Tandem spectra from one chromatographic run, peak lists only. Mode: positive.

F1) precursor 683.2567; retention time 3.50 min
190.087 [1000]
315.101 [736]
333.143 [718]
461.162 [390]
162.094 [371]
271.111 [338]
188.073 [325]
317.118 [314]
148.078 [310]
315.135 [303]
205.100 [280]
172.078 [273]
511.206 [259]
187.089 [155]
184.075 [154]
231.115 [147]
229.100 [142]
299.104 [125]
269.097 [117]
216.104 [111]
191.084 [106]
199.089 [99]
233.095 [98]
146.061 [96]
189.105 [92]
341.117 [92]
215.083 [89]
316.105 [87]
174.093 [83]
512.207 [82]
217.099 [81]
230.106 [80]
530.217 [79]
101.024 [76]
339.226 [69]

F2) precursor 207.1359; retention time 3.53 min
84.960 [1000]
143.997 [427]
102.970 [205]
125.986 [162]
120.981 [105]
162.007 [55]
207.135 [54]

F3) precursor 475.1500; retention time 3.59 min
475.148 [1000]
202.110 [64]
102.092 [48]
81.070 [46]
437.180 [44]
133.066 [44]
123.119 [42]
282.210 [38]
300.162 [37]
456.397 [36]
221.009 [35]

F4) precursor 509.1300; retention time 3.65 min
509.127 [1000]
184.075 [53]
473.157 [36]
284.256 [35]
104.108 [32]
202.109 [31]
169.953 [31]
89.060 [30]
442.076 [28]
123.117 [28]
260.236 [28]

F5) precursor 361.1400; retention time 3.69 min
361.138 [1000]
271.088 [52]
81.070 [49]
123.118 [49]
253.078 [46]
115.040 [39]
202.108 [36]
57.071 [32]
97.066 [32]
143.095 [31]
111.046 [26]
140.113 [21]
56.966 [21]

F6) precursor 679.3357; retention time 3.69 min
192.102 [1000]
317.185 [189]
264.086 [187]
166.086 [180]
301.154 [170]
220.097 [140]
389.170 [124]
184.076 [121]
193.106 [121]
343.171 [119]
124.077 [97]
204.105 [69]
291.174 [63]

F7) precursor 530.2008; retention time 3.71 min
443.141 [1000]
172.943 [431]
425.130 [362]
190.953 [339]
195.959 [314]
444.144 [277]
213.969 [254]
407.119 [152]
154.932 [125]
426.133 [94]
345.173 [93]
363.183 [72]
327.162 [70]
445.141 [68]
408.122 [47]
466.157 [41]

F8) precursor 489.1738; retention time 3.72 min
443.140 [1000]
425.130 [403]
172.943 [345]
444.144 [303]
190.953 [281]
407.128 [170]
345.179 [124]
363.191 [116]
195.962 [116]
99.081 [112]
426.140 [107]
327.166 [99]
213.970 [74]
154.934 [54]
81.070 [49]

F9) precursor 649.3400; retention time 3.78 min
219.134 [1000]
156.102 [924]
84.081 [355]
184.073 [331]
264.269 [257]
299.137 [228]
173.131 [160]
220.140 [72]
157.106 [46]
86.097 [46]
255.117 [40]

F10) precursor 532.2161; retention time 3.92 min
172.943 [1000]
195.959 [979]
445.156 [942]
190.953 [923]
213.969 [854]
427.146 [384]
154.934 [271]
446.160 [242]
486.184 [172]
415.304 [155]
347.189 [138]
365.199 [108]
428.150 [108]
136.924 [68]
487.186 [67]
56.966 [62]
447.165 [56]
218.978 [50]
76.040 [46]
409.145 [45]
177.951 [45]
416.315 [44]
414.308 [43]
196.965 [40]

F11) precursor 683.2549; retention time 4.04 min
315.101 [1000]
511.198 [464]
315.137 [380]
333.143 [325]
172.076 [322]
215.081 [298]
317.112 [269]
190.086 [252]
529.208 [236]
229.096 [230]
188.070 [226]
300.146 [210]
299.106 [194]
231.112 [189]
512.211 [172]
547.227 [145]
191.084 [138]
299.142 [137]
271.111 [137]
316.106 [133]
241.101 [127]
162.093 [124]
269.095 [122]
199.090 [116]
162.057 [112]
341.119 [111]
101.024 [110]
184.076 [109]
216.105 [104]
205.099 [102]
146.062 [101]
148.077 [101]
187.088 [100]
255.115 [97]
120.082 [91]
207.115 [90]

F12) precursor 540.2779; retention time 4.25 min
147.080 [1000]
301.215 [251]
133.065 [238]
107.049 [226]
265.271 [217]
283.204 [198]
264.269 [147]
148.084 [137]
161.098 [116]
187.114 [75]
121.102 [73]
347.227 [72]
81.071 [69]
141.020 [66]
302.223 [65]
257.192 [54]
107.086 [49]

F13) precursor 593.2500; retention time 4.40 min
180.102 [1000]
303.169 [493]
181.105 [118]
304.173 [112]
124.076 [101]
468.249 [42]
344.172 [42]
184.073 [40]

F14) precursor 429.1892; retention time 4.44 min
133.065 [1000]
134.070 [126]
135.082 [115]
119.087 [104]
173.098 [56]
209.119 [54]
123.118 [43]
86.097 [43]

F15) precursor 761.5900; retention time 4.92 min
184.073 [1000]
185.077 [126]
86.096 [107]
125.000 [48]

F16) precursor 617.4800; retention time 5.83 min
617.474 [1000]
337.239 [240]
339.254 [86]
184.076 [65]
258.264 [59]
357.242 [46]
193.859 [46]
54.079 [38]

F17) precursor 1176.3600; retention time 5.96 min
184.073 [1000]
146.982 [266]
86.096 [226]
185.077 [60]
125.001 [46]

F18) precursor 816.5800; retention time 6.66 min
184.073 [1000]
86.096 [218]
146.982 [214]
185.077 [141]
186.078 [46]
125.000 [46]
57.070 [46]

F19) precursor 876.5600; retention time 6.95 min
184.073 [1000]
146.982 [226]
86.096 [204]
185.077 [61]
125.001 [41]

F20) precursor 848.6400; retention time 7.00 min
184.073 [1000]
86.096 [178]
146.982 [152]
185.077 [52]
125.000 [46]

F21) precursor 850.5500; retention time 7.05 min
184.073 [1000]
146.982 [260]
86.096 [188]
185.077 [70]
125.001 [48]

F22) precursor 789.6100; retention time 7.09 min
184.073 [1000]
185.077 [177]
86.096 [124]
186.078 [78]
125.000 [53]

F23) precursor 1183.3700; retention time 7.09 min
184.073 [1000]
146.984 [312]
86.096 [200]
185.078 [58]

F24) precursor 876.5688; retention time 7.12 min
184.073 [1000]
146.982 [328]
86.096 [251]
185.079 [62]
625.526 [50]

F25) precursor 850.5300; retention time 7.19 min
184.073 [1000]
146.982 [310]
86.096 [215]
125.002 [58]
185.080 [52]
599.514 [42]

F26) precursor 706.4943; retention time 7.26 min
184.073 [1000]
495.266 [106]
185.077 [101]
86.096 [91]
439.212 [81]
551.332 [65]
607.391 [59]
496.268 [45]
186.078 [43]

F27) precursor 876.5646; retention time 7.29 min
184.073 [1000]
146.982 [556]
86.096 [329]
185.080 [62]
625.530 [51]
626.528 [42]
95.086 [41]

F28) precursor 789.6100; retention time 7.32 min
184.073 [1000]
185.077 [199]
86.096 [108]
186.078 [87]
125.000 [49]

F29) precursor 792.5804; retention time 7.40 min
184.073 [1000]
146.982 [240]
86.096 [199]
125.000 [42]

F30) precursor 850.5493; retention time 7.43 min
184.073 [1000]
146.982 [301]
86.096 [230]
185.077 [58]
125.001 [42]

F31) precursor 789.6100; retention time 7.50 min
184.073 [1000]
185.077 [192]
86.096 [103]
186.078 [90]
125.000 [43]

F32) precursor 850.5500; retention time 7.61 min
184.073 [1000]
146.982 [257]
86.096 [208]
125.000 [53]
185.079 [52]

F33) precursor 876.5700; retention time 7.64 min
184.073 [1000]
146.982 [418]
86.096 [322]
185.077 [55]
625.518 [54]
125.000 [50]

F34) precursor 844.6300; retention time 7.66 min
184.073 [1000]
86.096 [238]
146.982 [213]
69.070 [45]
57.070 [42]
185.077 [42]

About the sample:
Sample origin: Homo sapiens
Acquired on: Q Exactive
Preparation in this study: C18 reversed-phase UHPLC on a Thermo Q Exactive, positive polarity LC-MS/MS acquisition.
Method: C18 RP-UHPLC, positive mode, Q Exactive
Material: blood plasma
Dataset: ONR HumanStudy
